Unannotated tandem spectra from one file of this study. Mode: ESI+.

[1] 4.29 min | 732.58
BEGIN PEAKS
539.50,1
547.27,2
645.50,2
663.31,100
664.40,36
671.27,2
673.57,7
685.59,1
689.55,4
695.41,2
713.60,5
714.65,4
715.24,6
END PEAKS

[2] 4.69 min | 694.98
BEGIN PEAKS
330.13,6
525.34,100
526.41,6
635.41,13
663.43,40
675.45,15
676.36,8
677.44,20
END PEAKS

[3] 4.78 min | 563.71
BEGIN PEAKS
281.36,4
393.24,16
394.32,21
429.50,8
447.41,7
487.41,16
501.45,3
503.33,21
504.37,11
505.40,100
506.45,3
544.58,32
545.41,76
END PEAKS

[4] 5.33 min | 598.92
BEGIN PEAKS
435.22,100
436.24,100
509.23,8
510.27,4
511.41,8
539.40,20
541.50,32
553.50,8
555.50,21
567.45,15
580.41,35
581.41,67
END PEAKS

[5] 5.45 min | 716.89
BEGIN PEAKS
357.23,10
585.64,4
627.82,4
631.36,4
649.27,17
655.49,37
656.55,4
657.50,100
658.63,17
659.53,46
669.51,22
670.54,21
671.57,29
697.63,65
698.56,26
699.71,65
END PEAKS

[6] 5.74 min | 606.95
BEGIN PEAKS
301.23,13
329.24,14
437.32,100
438.27,12
495.27,8
545.41,22
547.47,38
548.46,9
549.46,20
551.36,47
561.45,3
587.47,26
588.45,18
589.38,33
END PEAKS

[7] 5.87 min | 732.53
BEGIN PEAKS
547.32,2
643.59,2
663.25,100
664.27,19
671.50,2
673.63,6
699.50,2
713.72,5
714.46,4
715.54,2
END PEAKS

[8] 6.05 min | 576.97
BEGIN PEAKS
517.46,35
518.46,18
519.48,30
557.55,3
558.46,19
559.33,100
560.27,3
END PEAKS

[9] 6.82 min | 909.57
BEGIN PEAKS
685.41,18
686.49,100
851.73,3
865.77,7
891.82,4
907.73,11
END PEAKS

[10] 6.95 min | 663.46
BEGIN PEAKS
276.08,1
380.09,1
385.22,2
402.12,1
495.35,3
527.23,5
528.08,1
543.49,1
551.29,33
575.47,1
603.45,1
605.47,1
607.28,100
607.84,2
608.40,3
631.43,1
644.29,1
645.36,2
END PEAKS

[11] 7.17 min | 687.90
BEGIN PEAKS
503.25,27
598.64,3
627.41,20
628.48,28
629.56,38
630.66,14
642.50,7
655.32,6
668.36,3
669.61,100
670.62,31
END PEAKS

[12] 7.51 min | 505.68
BEGIN PEAKS
371.27,6
389.36,7
391.32,4
405.36,6
417.41,10
429.32,12
443.43,6
444.41,4
445.36,29
446.40,20
447.35,100
448.37,24
459.37,6
460.32,4
461.42,10
473.41,4
486.37,17
487.44,75
488.42,23
END PEAKS

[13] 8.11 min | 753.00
BEGIN PEAKS
663.50,51
735.50,100
END PEAKS

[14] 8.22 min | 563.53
BEGIN PEAKS
389.27,4
393.33,18
394.36,31
429.32,15
447.37,16
487.41,34
501.41,8
503.28,12
504.41,21
505.37,100
506.32,8
544.46,28
545.41,70
END PEAKS

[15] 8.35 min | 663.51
BEGIN PEAKS
254.11,2
276.02,2
358.26,2
380.28,1
385.21,2
402.22,1
495.33,3
527.45,6
551.23,35
575.45,1
607.21,100
607.76,4
631.49,2
644.44,2
645.47,3
END PEAKS

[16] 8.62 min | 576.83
BEGIN PEAKS
363.18,2
477.18,2
487.36,7
488.41,5
489.40,10
515.50,10
516.45,2
517.46,51
518.37,18
519.38,24
531.50,5
557.54,22
558.45,17
559.36,100
560.32,5
END PEAKS

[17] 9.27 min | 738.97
BEGIN PEAKS
569.43,100
570.45,29
END PEAKS

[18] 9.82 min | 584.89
BEGIN PEAKS
327.27,8
517.18,7
525.43,21
527.48,43
539.46,24
566.27,7
567.42,100
END PEAKS

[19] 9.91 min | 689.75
BEGIN PEAKS
503.28,60
601.36,4
629.50,22
630.59,23
631.55,46
643.55,4
645.45,13
670.57,51
671.49,100
672.49,23
END PEAKS

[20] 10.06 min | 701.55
BEGIN PEAKS
613.55,4
639.55,10
640.50,8
641.58,40
642.68,28
643.68,33
657.46,13
682.58,27
683.44,100
684.45,20
END PEAKS

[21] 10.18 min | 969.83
BEGIN PEAKS
307.18,6
685.51,100
686.54,42
687.64,6
909.82,26
910.69,12
912.00,5
951.59,9
END PEAKS

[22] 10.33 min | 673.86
BEGIN PEAKS
361.13,9
419.23,10
487.45,5
585.45,4
597.64,4
604.91,5
611.41,10
612.55,19
613.53,30
614.50,35
615.46,56
616.68,23
626.64,5
627.50,10
628.59,12
629.18,4
641.41,9
654.54,18
655.56,100
656.45,5
657.46,33
END PEAKS

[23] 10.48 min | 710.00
BEGIN PEAKS
607.40,7
663.31,100
664.45,51
665.49,5
673.55,1
677.50,2
690.50,2
691.39,18
692.50,5
END PEAKS

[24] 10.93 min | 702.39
BEGIN PEAKS
641.67,59
642.62,23
643.56,100
644.77,13
645.59,38
657.46,31
671.45,5
683.50,100
684.49,31
685.52,70
END PEAKS

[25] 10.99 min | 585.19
BEGIN PEAKS
527.42,45
541.41,14
567.44,100
END PEAKS

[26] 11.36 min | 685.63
BEGIN PEAKS
231.91,3
254.09,19
276.09,13
298.14,6
331.09,3
336.08,11
358.22,15
358.86,15
380.23,15
385.14,6
402.63,10
428.96,5
463.41,7
518.00,3
549.42,65
550.23,6
598.42,20
600.14,6
622.23,6
627.58,27
631.53,13
639.50,12
640.50,20
653.51,6
657.41,8
666.48,17
667.42,100
668.45,39
END PEAKS

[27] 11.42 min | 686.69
BEGIN PEAKS
333.23,11
358.60,12
371.04,12
389.45,20
403.14,14
407.19,23
430.21,25
465.05,11
515.18,17
533.31,11
555.23,11
597.32,10
623.49,21
625.54,19
627.15,67
628.59,13
629.91,18
641.68,32
643.55,18
645.05,19
650.26,21
654.40,11
655.51,27
656.91,18
663.14,9
667.59,64
668.42,100
669.56,86
END PEAKS

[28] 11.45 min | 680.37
BEGIN PEAKS
619.47,6
621.45,11
623.32,4
661.51,10
662.38,8
663.34,100
END PEAKS

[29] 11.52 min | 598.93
BEGIN PEAKS
435.25,100
436.25,71
437.23,5
453.27,10
509.41,12
539.40,16
541.37,18
553.50,6
555.54,8
567.37,10
579.59,5
580.35,28
581.43,52
END PEAKS

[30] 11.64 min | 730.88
BEGIN PEAKS
671.58,77
683.45,25
711.64,100
712.45,23
END PEAKS

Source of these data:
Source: Alteromonas spp.
Mass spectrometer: LTQ FT
Preparation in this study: Samples collected on wafers and analysed by nanoDESI-MS on an LTQ FT, in two m/z ranges (100-500 and 500-2000).
Study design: Sea water aerosol wafer samples and microbial cultures were analysed by nanoDESI-MS. Samples include filtered seawater, whole seawater, algae, and bacteria with media with or without phytoplankton. The design compares sample types rather than an intervention.
Run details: method: nanoDESI, m/z 500-2000; material: bacteria culture in medium
Study: Microbial Sea Water Aerosol Wafer Collection NanoDESI-MS (CAICE)
Repository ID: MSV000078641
